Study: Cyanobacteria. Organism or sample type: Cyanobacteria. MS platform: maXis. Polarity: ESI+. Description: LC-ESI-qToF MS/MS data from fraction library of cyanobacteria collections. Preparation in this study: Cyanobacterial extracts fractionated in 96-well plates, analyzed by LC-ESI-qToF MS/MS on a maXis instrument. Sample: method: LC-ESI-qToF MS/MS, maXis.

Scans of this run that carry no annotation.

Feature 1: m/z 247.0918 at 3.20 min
95.996 0.15
133.104 0.13
134.109 0.14
135.080 0.12
135.111 0.13
143.085 0.25
147.077 0.12
147.117 0.13
157.100 0.18
158.157 0.12
159.113 0.12
161.098 0.21
162.101 0.13
169.059 0.12
171.137 0.12
175.072 0.13
177.129 0.15
179.148 0.15
185.163 0.13
189.132 0.12
190.088 0.12
191.066 0.12
201.130 0.20
203.105 0.53
204.108 1.00
205.110 0.41
209.117 0.12
214.105 0.13
219.104 0.12
222.116 0.21
224.089 0.12
225.093 0.13
229.116 0.12
230.128 0.13
238.101 0.15
245.125 0.24

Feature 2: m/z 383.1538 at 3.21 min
107.048 0.07
107.088 0.07
121.103 0.07
129.076 0.08
145.067 0.06
149.094 0.07
151.118 0.07
156.099 0.07
157.087 0.06
169.017 0.06
178.940 0.07
202.099 0.08
203.105 1.00
204.107 0.34
205.110 0.12
205.154 0.07
221.113 0.20
225.040 0.08
239.125 0.09
245.109 0.08
263.081 0.07
275.168 0.07
277.089 0.10
277.179 0.07
280.068 0.07
289.115 0.06
290.086 0.08
290.144 0.07
291.158 0.09
295.189 0.08
307.181 0.07
309.131 0.08
321.140 0.13
345.187 0.07
381.127 0.08
381.184 0.18

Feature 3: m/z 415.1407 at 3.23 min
88.065 0.08
113.059 0.08
129.072 0.14
145.102 0.13
149.002 0.09
153.130 0.10
158.961 0.08
169.101 0.11
169.997 0.08
173.093 0.09
181.017 0.09
183.066 0.12
185.093 0.09
189.066 0.09
198.086 0.08
203.104 0.13
203.144 0.08
204.107 0.14
211.085 0.08
231.140 0.10
233.115 1.00
233.221 0.09
234.117 0.23
235.120 0.19
237.111 0.08
255.104 0.08
279.094 0.08
281.112 0.07
288.165 0.14
292.158 0.09
297.186 0.08
313.713 0.09
330.189 0.08
343.175 0.08
413.191 0.23
413.264 0.11

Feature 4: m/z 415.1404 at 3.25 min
98.044 0.05
109.068 0.04
113.063 0.04
129.067 0.05
133.063 0.04
137.062 0.05
145.104 0.04
159.015 0.06
165.070 0.04
169.017 0.04
171.141 0.05
183.087 0.05
189.094 0.04
193.921 0.05
202.099 0.05
203.110 0.04
210.103 0.05
220.095 0.04
221.162 0.04
224.915 0.04
233.116 1.00
234.120 0.08
235.057 0.04
245.116 0.04
245.160 0.05
257.075 0.04
263.156 0.04
290.172 0.05
299.138 0.04
313.739 0.05
314.155 0.05
317.216 0.07
327.149 0.04
333.223 0.05
339.099 0.08
413.191 0.10

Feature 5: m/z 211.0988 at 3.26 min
93.072 0.09
95.047 0.08
95.084 0.07
99.047 0.09
107.052 0.08
108.052 0.07
109.064 0.10
109.102 0.08
119.051 0.08
119.087 0.13
121.066 0.39
121.109 0.08
123.081 0.62
124.080 0.12
125.097 0.10
127.113 0.08
132.059 0.06
134.102 0.06
135.115 0.07
137.007 0.09
137.098 0.36
138.100 0.11
147.079 0.31
147.116 0.08
163.110 0.07
165.092 1.00
165.129 0.07
166.095 0.12
167.140 0.08
168.062 0.09
168.993 0.09
169.120 0.18
172.103 0.08
175.112 0.09
191.146 0.09
206.108 0.07

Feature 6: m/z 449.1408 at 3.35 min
95.901 0.28
167.067 0.53
168.073 0.29
177.133 0.28
180.082 0.32
215.128 0.33
219.102 0.37
229.125 0.28
231.102 0.28
234.122 0.44
245.080 0.49
245.113 0.52
247.093 0.37
251.127 0.46
262.117 0.33
272.089 0.29
273.111 0.32
288.140 0.29
289.141 0.29
301.210 0.42
317.135 0.65
319.142 0.37
322.173 0.29
331.156 0.34
338.153 0.29
363.147 0.43
387.215 0.44
401.153 0.33
403.171 0.81
405.192 0.52
417.221 0.52
432.215 0.49
433.221 0.57
447.145 0.33
447.198 1.00
447.269 0.36

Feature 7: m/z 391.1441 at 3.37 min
124.058 0.25
135.081 0.32
141.091 0.27
149.025 0.72
149.064 0.46
149.097 0.26
151.076 0.26
163.076 0.37
177.093 0.31
185.097 0.28
203.110 0.31
205.121 0.25
211.097 0.23
245.118 0.31
247.131 0.51
260.135 0.26
275.124 0.34
285.147 0.50
287.163 0.32
295.165 0.31
298.249 0.25
311.161 0.45
312.972 0.25
327.169 0.33
329.175 0.74
330.176 0.28
345.166 0.97
347.184 0.27
347.224 0.26
357.206 0.46
371.193 0.31
373.202 0.62
374.206 0.25
375.215 0.56
376.224 0.29
389.196 1.00

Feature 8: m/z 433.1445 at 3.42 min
149.098 0.21
167.070 0.20
173.144 0.15
180.074 0.13
205.123 0.13
206.089 0.14
209.111 0.15
219.108 0.30
220.105 0.19
223.129 0.20
242.111 0.14
245.113 0.18
247.094 0.14
255.061 0.14
301.144 0.16
301.178 0.17
317.138 0.18
331.153 0.21
346.229 0.14
347.152 0.16
357.169 0.14
359.189 0.18
369.208 0.20
371.217 0.16
375.169 0.18
385.162 0.27
387.180 0.24
388.186 0.20
389.195 0.19
399.206 0.21
414.223 0.14
415.214 0.21
417.221 0.25
418.229 0.18
431.205 1.00
431.239 0.46

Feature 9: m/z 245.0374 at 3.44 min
115.053 0.25
119.088 0.28
123.134 0.21
126.054 0.24
133.101 0.21
135.114 0.25
145.096 0.23
147.115 0.21
150.962 0.23
151.075 0.20
153.925 0.25
160.068 0.19
161.105 0.23
164.979 0.20
166.064 0.20
173.021 0.21
173.052 0.23
174.007 0.20
179.069 0.24
181.083 0.22
184.113 0.19
186.057 0.23
189.103 0.19
191.101 0.21
197.097 0.21
201.057 0.21
201.091 0.21
201.134 0.20
203.105 1.00
212.086 0.27
213.097 0.40
214.098 0.20
220.091 0.22
228.906 0.23
243.096 0.25
243.134 0.70

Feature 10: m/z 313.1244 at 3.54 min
125.065 0.88
127.075 0.62
135.080 0.76
147.084 0.97
147.983 0.77
149.102 0.68
151.082 0.85
153.055 0.62
158.101 0.76
161.100 0.65
179.062 0.73
180.062 0.79
180.118 0.76
187.082 0.61
193.026 0.92
199.142 0.68
201.081 0.65
201.154 0.59
212.103 0.67
219.138 0.86
223.094 0.64
226.109 0.91
232.998 0.77
233.107 0.61
235.138 0.70
236.905 0.61
241.138 0.62
247.163 0.67
248.093 1.00
257.115 0.62
265.180 0.59
266.198 0.61
267.085 0.59
269.154 0.64
311.161 0.73
311.223 0.61

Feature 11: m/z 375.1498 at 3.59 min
109.065 0.22
133.065 0.15
147.079 0.14
149.059 0.14
169.133 0.15
182.110 0.16
195.110 0.15
199.112 0.20
201.095 0.14
201.127 0.16
213.130 0.15
231.144 0.14
241.129 0.14
250.128 0.17
251.149 0.25
253.225 0.16
255.143 0.17
257.032 0.18
257.147 0.21
263.081 0.16
265.057 0.14
280.924 0.14
283.168 0.25
291.161 0.16
293.150 0.14
298.095 0.15
313.190 0.22
319.195 0.18
327.208 0.15
331.164 0.24
339.235 0.16
359.197 0.14
359.229 0.24
360.178 0.15
364.139 0.16
373.201 1.00

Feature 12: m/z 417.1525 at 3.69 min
93.097 0.08
119.086 0.30
128.155 0.09
130.049 0.11
131.090 0.10
147.067 0.08
163.081 0.08
165.087 0.08
167.036 0.15
169.084 0.09
178.091 0.13
189.060 0.09
221.084 0.09
236.097 0.08
242.106 0.08
261.152 0.13
285.147 0.10
305.183 0.09
331.150 0.16
341.184 0.09
341.209 0.10
351.109 0.08
355.222 0.11
356.230 0.14
357.192 0.10
359.178 0.19
370.841 0.09
371.186 0.24
372.182 0.09
373.226 0.10
375.658 0.09
383.189 0.10
399.214 0.12
401.224 0.09
414.193 0.10
415.209 1.00

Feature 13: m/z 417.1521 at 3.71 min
119.088 0.42
120.088 0.13
128.955 0.12
136.090 0.13
151.075 0.12
159.081 0.13
167.069 0.13
177.129 0.13
178.098 0.12
178.985 0.15
185.089 0.12
198.104 0.12
226.052 0.15
245.115 0.19
245.162 0.13
247.113 0.12
252.162 0.14
271.094 0.13
317.145 0.14
317.167 0.12
327.192 0.13
331.155 0.21
341.206 0.13
344.204 0.12
355.225 0.38
357.199 0.15
360.224 0.12
363.257 0.16
371.180 0.41
397.209 0.13
399.213 0.18
414.187 0.18
414.226 0.15
415.209 1.00
415.284 0.19
415.312 0.13

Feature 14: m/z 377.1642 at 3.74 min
143.076 0.14
144.951 0.17
147.081 0.13
155.106 0.22
161.097 0.24
165.069 0.12
165.090 0.19
173.097 0.15
189.131 0.14
191.104 0.13
195.109 0.16
211.151 0.13
220.931 0.13
233.118 0.18
253.152 0.16
273.155 0.16
279.155 0.39
285.185 0.28
285.237 0.13
299.197 0.20
304.103 0.13
312.171 0.15
313.181 0.46
314.182 0.18
317.162 0.13
317.207 0.18
329.182 0.21
331.236 0.14
333.204 0.27
345.200 0.20
347.179 0.15
357.212 0.12
359.224 0.20
375.126 0.15
375.216 1.00
375.250 0.26

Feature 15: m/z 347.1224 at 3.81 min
110.109 0.25
119.088 0.23
143.995 0.24
153.093 0.26
156.091 0.23
161.065 0.24
171.080 0.24
171.122 0.26
185.133 0.23
188.164 0.25
189.022 0.24
207.185 0.25
209.117 0.28
217.096 0.25
221.099 0.32
225.103 0.24
231.146 0.30
232.143 0.28
240.166 0.25
243.135 0.41
261.145 0.29
263.169 0.28
271.134 0.25
277.130 0.31
277.152 0.29
281.173 0.23
299.213 0.24
301.185 0.24
301.216 0.28
311.129 0.24
317.160 0.26
329.210 0.26
332.188 0.24
341.357 0.25
345.163 1.00
345.206 0.25

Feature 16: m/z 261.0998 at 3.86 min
114.889 0.20
120.978 0.15
121.067 0.19
126.950 0.12
135.124 0.22
140.030 0.19
146.106 0.14
148.975 0.19
150.104 0.19
153.061 0.16
165.055 0.17
169.105 0.12
169.131 0.16
171.140 0.12
173.057 0.48
177.084 0.13
180.816 0.18
183.095 0.17
191.003 0.13
191.083 0.14
197.976 0.12
199.061 0.17
200.982 0.19
202.093 0.17
203.102 0.16
204.107 0.13
211.117 0.13
220.089 0.15
221.097 0.18
225.130 0.19
236.116 0.13
237.148 0.14
259.083 0.24
259.126 1.00
259.174 0.15
259.283 0.14

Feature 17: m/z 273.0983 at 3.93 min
49.052 0.44
123.117 0.59
129.072 0.49
132.093 0.48
135.076 0.92
143.085 0.59
149.131 0.58
155.025 0.60
157.099 0.53
158.963 0.60
160.128 0.45
165.941 0.55
171.114 0.53
176.088 0.45
176.971 0.45
177.127 0.45
187.148 0.58
191.109 0.50
199.108 0.47
201.083 0.48
201.142 0.44
203.114 0.52
208.095 0.65
214.977 0.44
215.147 0.52
219.113 0.58
231.165 0.44
232.933 0.58
238.914 0.49
243.177 0.51
252.148 0.64
257.200 0.50
261.099 0.50
271.133 1.00
271.220 0.53
271.243 0.55

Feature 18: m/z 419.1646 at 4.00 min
133.065 0.08
134.040 0.08
147.140 0.06
149.060 0.09
159.084 0.08
162.072 0.09
167.067 0.07
185.131 0.07
188.083 0.07
191.146 0.06
237.103 0.06
261.110 0.07
272.142 0.06
287.179 0.07
306.163 0.07
308.951 0.08
321.217 0.06
328.166 0.07
331.152 0.20
332.155 0.22
343.235 0.07
352.119 0.07
354.231 0.06
355.224 0.11
370.951 0.06
371.182 0.16
374.189 0.07
387.244 0.07
399.214 0.15
401.222 0.07
402.236 0.09
403.246 0.07
415.214 0.09
416.215 0.09
417.225 1.00
419.168 0.09

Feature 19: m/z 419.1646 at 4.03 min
141.113 0.08
143.073 0.09
157.048 0.10
159.077 0.08
168.106 0.07
173.072 0.08
193.085 0.09
201.054 0.07
204.116 0.07
219.099 0.09
223.096 0.14
271.083 0.09
273.144 0.13
278.939 0.08
285.145 0.07
285.178 0.08
290.194 0.07
298.087 0.08
305.134 0.08
313.155 0.08
315.996 0.07
329.187 0.13
331.150 0.43
332.158 0.15
339.203 0.10
355.228 0.11
357.238 0.10
358.246 0.11
359.271 0.07
362.193 0.07
371.184 0.13
383.219 0.12
399.216 0.12
400.215 0.10
416.214 0.14
417.225 1.00

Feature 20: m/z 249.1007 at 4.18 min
95.051 0.33
106.074 0.36
123.118 0.33
135.091 0.33
147.088 0.45
148.096 0.63
148.996 0.32
152.123 0.30
159.085 0.28
162.938 0.41
162.974 0.33
163.112 0.23
170.200 0.46
172.051 0.43
175.071 0.29
179.037 0.34
185.127 0.37
186.078 0.32
189.089 0.35
193.094 0.48
193.991 0.41
195.103 0.43
207.078 0.35
209.119 0.32
211.086 0.48
213.045 0.33
217.090 0.33
227.055 0.40
230.082 0.31
230.109 0.29
230.958 0.37
231.145 0.41
236.035 0.30
239.118 0.48
247.101 0.33
247.130 1.00

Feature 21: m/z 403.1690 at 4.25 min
111.049 0.11
115.054 0.11
121.101 0.11
127.077 0.12
133.104 0.10
144.929 0.10
151.109 0.10
153.092 0.10
161.056 0.12
166.057 0.11
171.081 0.10
174.138 0.10
180.101 0.10
231.064 0.11
252.178 0.10
268.097 0.12
277.159 0.12
285.169 0.10
297.120 0.12
302.143 0.10
304.117 0.10
307.230 0.12
321.054 0.10
329.080 0.11
335.220 0.10
345.169 0.13
346.123 0.11
357.210 0.10
362.118 0.13
363.217 0.14
372.272 0.16
377.125 0.13
383.119 0.14
400.169 0.10
401.228 1.00
401.271 0.19

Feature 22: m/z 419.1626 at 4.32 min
100.049 0.28
111.083 0.26
117.071 0.24
135.082 0.26
143.083 0.22
149.018 0.27
163.075 0.25
179.067 0.23
187.070 0.24
198.107 0.23
207.103 0.36
221.116 0.22
227.142 0.29
234.126 0.25
241.122 0.22
259.140 0.25
261.147 0.23
263.118 0.25
272.169 0.25
291.118 0.55
323.212 0.23
331.151 0.73
331.184 0.28
346.283 0.25
353.225 0.24
354.941 0.24
357.242 0.35
358.225 0.48
374.249 0.24
379.137 0.36
384.234 0.33
399.243 0.31
401.223 0.54
403.260 0.24
416.212 0.39
417.223 1.00

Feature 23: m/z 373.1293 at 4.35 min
101.004 0.39
107.047 0.40
111.043 0.37
131.087 0.35
133.098 0.34
143.076 0.38
144.101 0.36
157.084 0.42
160.086 0.34
164.081 0.34
166.070 0.55
173.021 0.36
191.979 0.40
197.091 0.36
208.111 0.37
213.115 0.39
222.159 0.35
222.901 0.37
227.100 0.40
231.106 0.40
232.931 0.37
250.125 0.35
252.121 0.34
281.125 0.45
286.155 0.37
293.213 0.63
295.227 0.36
296.305 0.34
302.218 0.35
313.893 0.37
314.172 0.35
317.169 0.37
329.174 0.35
341.227 0.34
342.387 0.41
371.181 1.00

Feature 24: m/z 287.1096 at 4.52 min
98.975 0.32
131.135 0.46
136.968 0.38
144.965 0.50
149.095 0.46
152.109 0.33
153.089 0.50
158.123 0.55
169.995 0.36
176.086 0.41
180.181 0.39
185.092 0.36
185.135 0.38
186.141 0.41
191.180 0.42
195.141 0.35
199.139 0.37
202.180 0.38
217.140 0.35
220.964 0.38
225.929 0.37
225.998 0.41
226.891 0.35
226.918 0.33
235.092 0.40
239.157 1.00
240.175 0.47
247.117 0.55
249.012 0.50
253.222 0.39
257.250 0.85
285.125 0.33
285.184 0.93
285.213 0.50
285.283 0.46
287.112 0.51

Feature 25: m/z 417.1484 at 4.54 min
145.099 0.28
147.045 0.56
156.964 0.28
177.088 0.27
193.095 0.27
204.151 0.27
205.085 0.39
207.110 0.27
219.101 0.57
220.105 0.28
238.088 0.30
255.135 0.44
261.142 0.26
272.174 0.30
275.169 0.27
300.136 0.26
311.188 0.29
313.178 0.38
315.155 1.00
316.163 0.32
331.159 0.71
332.160 0.28
341.172 0.44
357.239 0.40
358.203 0.35
358.248 0.39
359.184 0.41
371.184 0.60
399.209 0.34
401.230 0.63
401.265 0.46
411.239 0.30
414.197 0.29
415.210 0.38
415.253 0.40
417.153 0.33

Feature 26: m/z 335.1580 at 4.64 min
105.074 0.22
134.041 0.19
145.108 0.25
147.082 0.21
151.109 0.22
157.101 0.17
166.902 0.20
175.113 0.18
183.113 0.19
192.857 0.24
204.114 0.22
211.150 0.20
216.056 0.18
224.106 0.27
235.129 0.19
254.214 0.26
260.136 0.18
263.104 0.27
267.033 0.18
271.177 0.20
271.208 0.19
274.950 0.23
279.120 0.19
281.248 0.19
285.230 0.20
288.111 0.19
291.226 0.18
295.138 0.22
301.140 0.20
301.211 0.19
312.038 0.18
313.202 0.17
317.170 0.21
319.232 0.33
333.158 0.19
333.203 1.00

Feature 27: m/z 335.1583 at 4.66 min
91.057 0.22
101.006 0.17
113.099 0.28
117.071 0.21
125.093 0.19
133.022 0.18
134.004 0.21
135.005 0.18
136.092 0.16
141.090 0.19
145.099 0.19
146.105 0.17
151.114 0.17
153.089 0.21
157.099 0.16
162.938 0.17
172.953 0.23
183.064 0.16
191.106 0.17
197.130 0.16
207.153 0.17
208.858 0.17
218.155 0.17
247.150 0.24
257.146 0.17
258.282 0.28
258.929 0.20
263.911 0.22
269.157 0.17
273.185 0.17
291.172 0.17
308.155 0.23
318.212 0.17
320.243 0.20
333.135 0.17
333.204 1.00

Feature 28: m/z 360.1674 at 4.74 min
133.102 0.60
141.058 0.53
142.085 0.58
153.060 0.56
153.092 0.53
158.975 0.53
159.121 0.62
160.081 0.53
163.106 0.58
179.069 0.59
180.117 0.57
187.109 0.82
187.147 0.53
207.147 0.62
209.140 0.59
210.137 0.59
211.153 0.53
237.171 0.55
251.121 0.55
255.170 0.75
256.182 0.65
261.150 0.61
262.939 0.58
285.059 0.53
289.162 0.57
299.158 0.64
299.201 0.87
303.871 0.56
313.960 0.56
316.196 1.00
317.209 0.78
318.933 0.59
341.280 0.58
346.253 0.70
357.208 0.67
358.205 0.80

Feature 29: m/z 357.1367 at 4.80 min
114.995 0.52
115.061 1.00
127.055 0.54
148.109 0.67
152.055 0.51
166.075 0.74
166.101 0.70
178.067 0.55
191.079 0.52
233.068 0.52
234.041 0.58
264.122 0.62
273.120 0.55
279.176 0.49
288.132 0.55
297.170 0.75
299.968 0.59
324.086 0.52
337.257 0.58
341.219 0.51
354.433 0.57
355.189 0.72

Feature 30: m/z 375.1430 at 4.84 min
109.065 0.20
143.067 0.19
143.088 0.18
149.132 0.21
151.041 0.17
159.121 0.17
161.098 0.19
163.079 0.19
189.175 0.22
193.054 0.19
197.044 0.21
204.106 0.18
210.129 0.20
217.120 0.18
220.942 0.20
225.116 0.20
247.132 0.22
255.145 0.19
259.092 0.18
261.185 0.30
269.195 0.20
287.130 0.25
287.176 0.21
289.187 0.19
291.204 0.22
299.169 0.26
313.182 0.34
327.228 0.18
331.191 0.21
341.217 0.19
359.222 0.36
370.238 0.19
372.243 0.23
373.127 0.18
373.203 1.00
373.259 0.25

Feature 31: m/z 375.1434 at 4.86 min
106.074 0.24
110.033 0.24
120.090 0.26
125.060 0.24
156.138 0.26
161.090 0.24
162.059 0.29
167.000 0.25
196.104 0.29
201.084 0.25
227.102 0.26
231.149 0.24
245.091 0.28
257.206 0.35
264.129 0.32
267.177 0.24
277.133 0.24
286.156 0.24
287.131 0.48
289.139 0.30
292.192 0.24
297.104 0.25
297.159 0.26
299.161 0.55
313.253 0.26
313.904 0.27
315.200 0.28
319.186 0.29
329.212 0.24
331.149 0.28
338.189 0.26
348.204 0.27
356.207 0.31
372.254 0.59
373.199 1.00
373.265 0.26

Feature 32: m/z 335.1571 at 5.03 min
95.088 0.09
101.006 0.11
117.855 0.09
120.057 0.11
121.107 0.09
125.094 0.09
129.048 0.09
129.094 0.13
131.087 0.10
147.082 0.16
147.121 0.10
155.093 0.11
167.078 0.12
179.075 0.10
185.089 0.09
195.096 0.23
196.143 0.10
198.973 0.11
202.062 0.10
211.110 0.09
215.110 0.09
217.061 0.09
229.075 0.11
239.183 0.09
245.222 0.10
255.112 0.09
258.279 0.10
269.067 0.11
276.938 0.10
291.200 0.13
299.215 0.10
303.084 0.09
324.968 0.09
333.149 0.13
333.204 1.00
333.305 0.11

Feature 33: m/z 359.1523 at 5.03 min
99.042 0.47
107.087 0.50
109.100 0.40
134.103 0.36
159.036 0.42
171.124 0.42
172.088 0.34
179.059 0.62
189.170 0.42
197.131 0.44
207.159 0.45
209.045 0.43
235.172 0.45
244.052 0.36
255.129 0.35
257.183 0.38
261.165 0.35
276.266 0.37
279.181 0.38
286.193 0.35
287.204 0.43
297.111 0.40
297.186 0.55
301.030 0.45
301.220 0.41
303.123 0.47
312.932 0.39
315.190 0.85
316.214 0.42
323.170 0.52
325.178 0.66
343.217 0.38
357.143 1.00
357.183 0.44
357.248 0.46
357.289 0.38

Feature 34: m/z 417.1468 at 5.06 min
119.054 0.27
147.042 0.35
147.115 0.27
157.107 0.27
171.116 0.27
177.121 0.31
181.088 0.31
184.987 0.28
193.084 0.32
195.078 0.36
201.127 0.35
215.136 0.32
217.127 0.34
217.199 0.32
219.102 0.28
239.054 0.27
264.164 0.37
285.147 1.00
286.146 0.45
291.116 0.72
304.670 0.33
325.165 0.28
329.140 0.27
331.155 0.48
332.240 0.29
349.178 0.29
358.228 0.27
361.227 0.41
365.144 0.30
374.207 0.32
378.128 0.28
383.255 0.52
391.847 0.27
401.224 0.43
415.210 0.56
415.280 0.31

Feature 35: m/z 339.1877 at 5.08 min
115.108 0.21
137.097 0.20
137.918 0.21
138.101 0.18
145.116 0.28
147.079 0.19
148.123 0.19
150.098 0.25
153.129 0.21
153.161 0.22
177.118 0.28
180.088 0.18
193.117 0.22
196.099 0.18
199.153 0.24
208.111 0.19
209.087 0.23
219.124 0.23
222.124 0.19
241.061 0.23
245.194 0.34
247.167 0.18
256.182 0.26
259.127 0.18
262.137 0.27
263.111 0.25
263.176 0.25
270.158 0.21
273.193 0.31
279.869 0.22
291.195 0.19
301.219 0.24
319.229 0.27
321.234 0.19
335.195 0.19
337.233 1.00

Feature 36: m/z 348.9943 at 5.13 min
136.122 0.20
145.100 0.22
147.091 0.22
159.126 0.26
167.087 0.31
177.089 0.23
178.099 0.30
180.043 0.20
189.164 0.24
191.107 0.21
201.169 0.21
203.103 0.28
204.112 0.20
205.119 0.20
213.084 0.23
218.171 0.25
221.111 0.21
228.149 0.25
229.045 0.20
233.895 0.21
255.224 0.23
264.892 0.21
273.264 0.21
279.171 0.26
283.197 0.25
287.912 0.23
287.990 0.23
303.230 0.20
307.258 0.37
319.258 0.22
322.180 0.23
329.254 0.23
331.120 0.25
333.200 1.00
346.232 0.25
347.182 0.38

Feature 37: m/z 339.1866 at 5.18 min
122.869 0.27
137.057 0.23
145.102 0.22
155.088 0.28
169.118 0.23
187.063 0.32
191.063 0.24
191.137 0.24
195.114 0.20
196.955 0.22
199.111 0.22
201.163 0.30
219.039 0.28
223.000 0.28
226.957 0.27
229.187 0.23
242.968 0.22
245.155 0.25
258.281 0.24
259.168 0.46
274.194 0.26
277.143 0.27
277.180 1.00
277.929 0.24
279.071 0.22
288.027 0.26
288.916 0.31
292.206 0.29
292.911 0.24
293.172 0.24
295.214 0.22
313.887 0.22
319.222 0.20
337.104 0.37
337.163 0.22
337.234 0.42

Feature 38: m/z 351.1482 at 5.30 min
94.044 0.31
105.070 0.31
109.105 0.40
123.118 0.42
125.100 0.35
133.104 0.32
136.978 0.35
153.092 0.44
161.060 0.40
161.099 0.35
163.114 0.35
195.100 0.33
199.142 0.31
208.106 0.33
217.170 0.34
237.148 0.33
249.109 0.62
249.144 0.51
261.156 0.31
264.899 0.40
271.162 0.47
271.187 0.35
273.194 0.57
277.185 0.57
278.147 0.32
287.165 0.31
289.179 0.67
291.156 0.75
292.161 0.40
305.174 0.38
317.215 0.31
319.230 1.00
333.210 0.68
335.221 0.62
349.181 0.85
349.275 0.38

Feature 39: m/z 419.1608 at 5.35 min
119.009 0.15
127.154 0.16
133.983 0.14
147.047 0.27
193.084 0.17
207.108 0.16
208.149 0.15
218.130 0.26
219.104 0.34
223.088 0.22
227.147 0.15
239.104 0.21
247.129 0.36
257.126 0.15
259.131 1.00
275.126 0.79
285.146 0.50
285.193 0.40
287.159 0.19
289.261 0.17
301.141 0.36
302.148 0.27
309.069 0.14
331.152 0.74
332.156 0.28
335.217 0.14
341.204 0.15
353.169 0.17
354.178 0.30
357.202 0.23
357.239 0.17
371.180 0.56
372.187 0.19
373.202 0.27
383.222 0.20
417.230 0.40

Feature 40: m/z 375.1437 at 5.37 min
111.044 0.20
135.045 0.20
137.059 0.43
143.090 0.19
147.085 0.28
148.053 0.30
151.120 0.25
161.097 0.23
183.130 0.35
185.103 0.28
195.110 0.24
196.121 0.20
199.120 0.22
201.133 0.32
205.123 0.38
209.112 0.23
234.118 0.22
253.128 0.20
287.197 0.19
289.177 0.27
290.142 0.20
296.176 0.19
297.192 0.21
297.242 0.20
299.160 0.41
308.185 0.22
313.174 0.52
319.192 0.36
329.175 1.00
343.220 0.23
357.202 0.30
358.206 0.20
369.163 0.22
371.162 0.23
373.116 0.21
373.203 0.61
